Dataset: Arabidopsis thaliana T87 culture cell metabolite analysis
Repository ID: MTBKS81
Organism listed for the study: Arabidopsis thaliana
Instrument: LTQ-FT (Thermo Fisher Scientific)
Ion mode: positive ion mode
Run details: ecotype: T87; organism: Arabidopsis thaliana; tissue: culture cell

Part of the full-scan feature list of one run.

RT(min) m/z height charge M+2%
24.24 901.276 6.3e4 - -
24.26 853.894 5.6e4 - -
24.29 718.275 6.9e4 1 -
24.29 901.389 5.4e4 - -
24.39 579.172 9.1e4 1 -
24.47 538.229 1.9e5 1 -
24.47 503.192 1.8e5 1 -
24.47 543.185 6.9e4 - -
24.48 1058.424 6.3e4 1 22
24.51 699.266 1.1e5 1 -
24.51 734.303 9.4e4 1 -
24.55 923.973 6.4e4 2 -
24.68 294.264 1.0e5 - -
24.68 552.209 6.1e4 1 -
24.96 554.946 5.5e4 3 -
25.05 552.209 2.1e5 1 -
25.08 294.265 6.2e4 - -
25.14 1231.165 5.9e4 - -
25.16 1231.278 6.1e4 - -
25.33 1241.863 7.1e4 - -
25.34 1241.752 7.5e4 - -
25.34 1241.417 6.8e4 - -
25.34 1016.159 6.8e4 - -
25.34 1016.069 5.9e4 - -
25.36 748.283 1.1e5 1 -
25.36 294.264 9.5e4 - -
25.36 1117.575 6.8e4 - -
25.36 1117.676 6.6e4 - -
25.38 1241.530 8.4e4 1 -
25.44 784.686 1.8e5 2 -
25.45 784.435 1.2e5 2 -
25.62 726.383 1.2e5 2 -
25.65 729.276 6.6e4 - -
25.65 294.265 6.2e4 - -
25.67 1467.491 6.2e4 1 -
25.68 1467.693 6.9e4 - -
25.68 1468.094 5.7e4 - -
25.87 294.264 9.5e4 - -
25.91 1307.397 6.0e4 - -
26.13 772.757 1.1e5 - -
26.13 845.296 8.6e4 - -
26.14 819.681 1.4e5 - -
26.14 845.138 1.3e5 - -
26.14 872.369 1.2e5 - -
26.14 902.214 1.0e5 - -
26.14 901.244 9.0e4 - -
26.14 932.496 8.8e4 - -
26.14 872.305 8.6e4 - -
26.14 901.413 8.5e4 - -
26.14 932.637 8.3e4 - -
26.14 772.670 7.9e4 - -
26.14 965.692 7.9e4 - -
26.14 932.427 7.7e4 - -
26.14 1081.615 7.4e4 - -
26.14 932.461 7.3e4 - -
26.14 1040.015 6.1e4 - -
26.14 965.944 5.9e4 - -
26.16 901.314 1.0e5 - -
26.16 819.529 1.0e5 - -
26.16 872.240 9.4e4 - -
26.16 819.499 9.2e4 - -
26.16 845.265 8.6e4 - -
26.16 1001.387 6.5e4 - -
26.16 1001.421 5.5e4 - -
26.17 901.449 1.3e5 - -
26.17 795.337 1.0e5 - -
26.17 1081.577 1.0e5 - -
26.17 845.168 9.5e4 - -
26.17 845.077 9.3e4 - -
26.17 1039.823 8.7e4 - -
26.17 845.108 8.6e4 - -
26.17 772.786 8.2e4 - -
26.17 819.559 8.2e4 - -
26.17 901.647 7.2e4 - -
26.17 813.602 6.9e4 - -
26.17 1001.681 6.8e4 - -
26.17 751.347 6.7e4 - -
26.17 861.523 5.9e4 - -
26.17 1041.904 5.7e4 - -
26.17 932.357 5.7e4 - -
26.17 861.403 5.6e4 - -
26.19 819.589 1.5e5 - -
26.19 965.728 9.7e4 - -
26.19 772.843 8.6e4 - -
26.19 795.453 8.6e4 - -
26.19 932.705 8.3e4 - -
26.19 932.599 8.1e4 - -
26.19 932.532 7.6e4 - -
26.19 751.374 7.6e4 - -
26.19 1039.974 6.9e4 - -
26.19 901.548 6.8e4 - -
26.19 872.465 6.6e4 - -
26.19 795.513 6.2e4 - -
26.19 965.801 5.7e4 - -
26.20 751.404 9.4e4 - -
26.20 901.381 9.1e4 - -
26.20 872.336 8.9e4 - -
26.20 819.619 7.9e4 - -
26.20 1081.455 7.5e4 - -
26.20 872.433 7.5e4 - -
26.20 965.620 6.7e4 - -
26.20 795.425 6.1e4 - -
26.20 1081.535 5.7e4 - -
26.20 772.697 5.4e4 - -
26.22 915.239 1.2e5 - -
26.22 901.349 9.3e4 - -
26.22 965.656 7.5e4 - -
26.22 872.272 7.0e4 - -
26.25 845.233 9.4e4 - -
26.25 872.530 6.0e4 - -
26.42 733.391 7.2e4 2 -
26.65 944.561 6.7e4 - -
26.65 1038.965 5.9e4 - -
26.66 944.469 7.3e4 - -
26.69 989.445 6.0e4 - -
26.82 1027.425 6.5e4 - -
26.83 938.087 6.7e4 - -
26.86 1027.139 6.0e4 3 -
26.86 980.679 5.6e4 - -
26.89 980.542 6.1e4 - -
27.00 294.264 1.1e5 - -
27.08 502.172 5.7e4 - -
27.14 626.224 1.8e5 1 -
27.58 974.480 1.7e5 - -
27.61 893.625 1.0e5 - -
27.61 912.430 1.0e5 - -
27.61 894.294 9.8e4 - -
27.62 932.396 1.9e5 - -
27.62 1224.889 8.4e4 - -
27.62 502.171 7.6e4 - -
27.65 824.792 1.3e5 - -
27.65 912.494 1.0e5 - -
27.65 932.177 9.4e4 - -
27.67 840.867 1.9e5 - -
27.67 893.442 1.4e5 - -
27.70 779.769 1.9e5 - -
27.70 893.462 1.5e5 - -
27.70 794.264 1.3e5 - -
27.74 875.104 8.1e4 - -
27.82 952.981 7.0e4 - -
27.84 1007.770 8.3e4 - -
27.85 903.026 1.4e5 - -
27.85 902.940 8.5e4 - -
27.87 802.671 1.6e5 - -
27.88 802.839 1.6e5 - -
27.88 850.045 1.1e5 - -
27.91 962.451 7.5e4 - -
27.93 774.167 1.9e5 - -
27.93 474.234 6.3e4 - -
27.94 457.208 9.2e4 - -
27.97 294.264 1.1e5 - -
27.97 1083.452 6.8e4 - -
28.02 1051.254 1.1e5 - -
28.02 989.416 7.0e4 - -
28.03 1051.067 7.1e4 - -
28.03 989.474 6.7e4 - -
28.06 1218.514 9.4e4 - -
28.06 1305.125 8.2e4 - -
28.08 991.890 8.2e4 - -
28.08 849.887 7.5e4 - -
28.08 1218.449 6.2e4 - -
28.08 1305.052 5.9e4 - -
28.09 1305.338 1.3e5 - -
28.09 1124.139 7.8e4 - -
28.09 1142.417 6.8e4 - -
28.09 1051.442 6.8e4 - -
28.11 1305.264 6.8e4 - -
28.11 1142.172 6.5e4 - -
28.11 1305.625 6.4e4 - -
28.11 1051.315 6.0e4 - -
28.12 1218.382 8.6e4 - -
28.12 1218.249 8.2e4 - -
28.12 989.532 5.6e4 - -
28.14 1218.182 7.5e4 - -
28.14 1305.197 7.3e4 - -
28.15 1075.104 6.3e4 - -
28.17 989.355 7.0e4 - -
28.17 1218.315 6.6e4 - -
28.21 1218.450 7.7e4 - -
28.21 774.256 7.3e4 - -
28.47 991.369 8.3e4 - -
28.47 1051.250 5.8e4 - -
28.62 967.750 9.9e4 - -
28.67 796.653 1.5e5 - -
28.67 846.257 1.2e5 - -
28.68 1199.362 2.0e5 - -
28.68 1200.145 1.0e5 - -
28.68 1050.127 7.3e4 - -
28.70 933.667 7.1e4 - -
28.71 1119.538 1.2e5 - -
28.73 1049.193 4.0e5 - -
28.73 987.533 3.7e5 1 -
28.73 1049.381 3.3e5 - -
28.73 1119.136 3.2e5 - -
28.73 1119.005 3.0e5 - -
28.73 1198.933 2.9e5 - -
28.73 1049.443 2.6e5 - -
28.73 1049.507 1.9e5 - -
28.73 1290.929 1.8e5 - -
28.73 1198.718 1.6e5 2 -
28.73 1291.468 1.4e5 - -
28.73 987.887 1.3e5 - -
28.73 989.416 9.2e4 - -
28.74 987.593 5.2e5 1 -
28.74 1049.254 4.4e5 1 -
28.74 987.770 3.7e5 - -
28.74 1199.004 3.5e5 - -
28.74 987.652 3.0e5 - -
28.74 1119.406 3.0e5 - -
28.74 1199.149 2.8e5 - -
28.74 1291.239 2.6e5 - -
28.74 1118.936 2.5e5 - -
28.74 1291.084 2.4e5 - -
28.74 1198.789 2.4e5 - -
28.74 1122.075 2.1e5 - -
28.74 1122.342 1.5e5 - -
28.74 1398.923 1.4e5 - -
28.74 1052.320 1.3e5 - -
28.74 883.741 1.2e5 - -
28.74 1398.589 1.2e5 - -
28.74 1050.816 9.9e4 - -
28.74 1050.068 9.4e4 - -
28.74 873.524 8.0e4 - -
28.74 1051.004 6.2e4 - -
28.76 1119.207 4.1e5 - -
28.76 1049.317 2.9e5 1 -
28.76 987.476 2.3e5 - -
28.76 987.827 1.9e5 - -
28.76 1291.313 1.8e5 - -
28.76 1290.852 1.4e5 - -
28.76 1398.843 1.3e5 - -
28.76 1198.648 1.0e5 - -
28.76 988.006 9.9e4 - -
28.76 1054.881 5.5e4 - -
28.77 1049.130 2.6e5 - -
28.77 932.838 2.2e5 - -
28.77 1291.005 2.1e5 - -
28.77 987.711 2.1e5 1 -
28.77 1119.339 2.0e5 - -
28.77 932.672 2.0e5 - -
28.77 932.728 1.7e5 - -
28.77 1398.757 1.6e5 - -
28.77 1121.074 1.4e5 - -
28.77 1050.442 1.4e5 - -
28.77 987.298 1.2e5 - -
28.77 1049.693 1.2e5 - -
28.77 883.794 1.1e5 - -
28.77 1203.216 9.1e4 - -
28.77 1120.802 8.4e4 - -
28.79 1119.272 2.8e5 - -
28.79 932.783 2.8e5 - -
28.79 1291.160 2.5e5 - -
28.79 1398.674 1.9e5 - -
28.79 1051.067 1.6e5 - -
28.79 1051.819 1.6e5 - -
28.79 1398.421 1.4e5 - -
28.79 987.948 1.3e5 - -
28.79 1049.630 1.2e5 1 -
28.79 1200.504 1.1e5 - -
28.79 1051.507 8.9e4 - -
28.79 1202.506 7.2e4 - -
28.80 1119.071 3.2e5 - -
28.80 990.125 2.5e5 - -
28.80 1201.936 2.3e5 - -
28.80 989.121 2.2e5 - -
28.80 1199.077 2.1e5 - -
28.80 1051.882 1.9e5 2 -
28.80 1291.389 1.7e5 - -
28.80 1052.193 1.7e5 - -
28.80 1121.006 1.7e5 - -
28.80 932.559 1.7e5 3 -
28.80 935.174 1.5e5 - -
28.80 987.238 1.4e5 - -
28.80 990.419 1.3e5 - -
28.80 1122.408 1.2e5 1 -
28.80 1202.435 1.2e5 - -
28.80 990.537 9.1e4 - -
28.80 933.617 6.5e4 - -
28.80 884.057 5.7e4 - -
28.82 1052.008 3.0e5 - -
28.82 1122.010 2.5e5 - -
28.82 987.417 2.4e5 - -
28.82 987.358 2.4e5 - -
28.82 1121.942 2.2e5 - -
28.82 1119.471 2.1e5 1 -
28.82 1198.861 2.0e5 - -
28.82 1051.757 1.8e5 - -
28.82 1122.275 1.5e5 - -
28.82 935.063 1.5e5 - -
28.82 1051.127 1.4e5 1 -
28.82 1049.003 1.4e5 - -
28.82 933.005 1.3e5 - -
28.82 935.005 1.2e5 - -
28.82 933.062 1.2e5 - -
28.82 1120.939 1.2e5 - -
28.82 1294.239 1.1e5 - -
28.82 1398.509 1.1e5 - -
28.82 1050.193 9.1e4 - -
28.82 1050.504 8.1e4 - -
28.82 1402.095 6.4e4 - -
28.83 1049.062 2.8e5 - -
28.83 1121.875 2.4e5 - -
28.83 1202.151 1.6e5 - -
28.83 1051.945 1.5e5 - -
28.83 1294.163 1.0e5 - -
28.83 1121.140 9.6e4 - -
28.83 1199.291 9.1e4 - -
28.85 1122.208 1.8e5 - -
28.85 990.301 1.5e5 - -
28.85 1294.394 1.2e5 - -
28.85 1202.074 1.2e5 - -
28.85 1201.792 1.0e5 2 -
28.85 1124.878 8.2e4 - -
28.86 990.067 2.2e5 - -
28.86 990.244 2.2e5 - -
28.86 1202.083 1.8e5 - -
28.86 935.119 1.6e5 - -
28.86 1202.365 1.6e5 - -
28.86 1202.223 1.6e5 - -
28.86 1121.741 1.4e5 - -
28.86 1294.471 1.3e5 - -
28.86 1294.550 1.3e5 - -
28.86 1118.870 1.2e5 - -
28.86 934.897 1.0e5 3 -
28.86 988.831 7.9e4 - -
28.88 990.006 2.6e5 - -
28.88 1052.072 2.4e5 - -
28.88 989.949 1.6e5 - -
28.88 989.889 1.6e5 - -
28.88 1049.569 1.4e5 - -
28.88 1202.007 1.4e5 - -
28.88 990.184 1.4e5 - -
28.88 1294.317 1.3e5 - -
28.88 934.953 9.7e4 - -
28.88 990.360 9.5e4 - -
28.88 1205.299 8.0e4 - -
28.88 1119.605 7.8e4 - -
28.88 1402.010 5.5e4 - -
28.89 1051.635 2.1e5 - -
28.89 1048.943 2.0e5 - -
28.89 1121.675 1.5e5 - -
28.89 1052.256 1.4e5 - -
28.91 1051.694 1.3e5 - -
28.92 935.284 9.3e4 - -
28.94 987.771 1.3e5 - -
28.98 252.217 5.9e4 - -
29.04 1014.377 7.3e4 - -
29.11 851.611 7.5e4 - -
29.24 1002.933 7.7e4 - -
29.29 294.264 1.0e5 - -
29.41 858.813 5.8e4 - -
29.67 1001.696 8.8e4 - -
29.74 294.264 9.8e4 - -
29.83 801.621 7.1e4 - -
29.90 294.264 1.1e5 - -
30.28 905.294 5.5e4 - -
30.29 944.742 7.5e4 - -
30.32 1034.622 5.8e4 - -
30.40 294.264 9.9e4 - -
30.44 890.437 7.7e4 - -
30.49 987.730 6.0e4 - -
30.53 294.264 1.2e5 - -
30.75 944.610 8.3e4 - -
30.81 987.640 7.6e4 - -
30.91 944.571 6.7e4 - -
30.94 905.461 7.5e4 - -
30.94 905.420 7.0e4 - -
30.99 1086.504 6.3e4 - -
31.06 1034.622 9.6e4 - -
31.08 1086.303 6.1e4 - -
31.11 987.684 7.8e4 - -
31.15 905.554 8.0e4 - -
31.17 869.283 5.7e4 - -
31.26 987.959 9.0e4 - -
31.26 869.163 6.3e4 - -
31.29 944.831 5.8e4 - -
31.35 1086.152 9.4e4 - -
31.42 944.700 1.0e5 - -
31.42 944.785 7.5e4 - -
31.43 874.584 1.0e5 - -
31.45 987.598 1.1e5 - -
31.46 294.264 1.2e5 - -
31.46 905.503 8.4e4 - -
31.48 944.831 8.3e4 - -
31.52 1034.526 6.6e4 - -
31.54 1034.479 1.0e5 - -
31.54 1143.479 9.1e4 - -
31.54 944.612 7.3e4 - -
31.55 987.641 1.0e5 - -
31.57 1034.575 8.0e4 - -
31.58 1034.670 6.4e4 - -
31.60 1086.454 6.5e4 - -
31.63 1034.813 7.2e4 - -
31.64 1086.505 7.8e4 - -
31.64 987.548 6.6e4 - -
31.64 944.740 6.2e4 - -
31.66 869.163 1.0e5 - -
31.69 987.595 7.5e4 - -
31.69 987.730 6.2e4 - -
31.70 987.906 6.1e4 - -
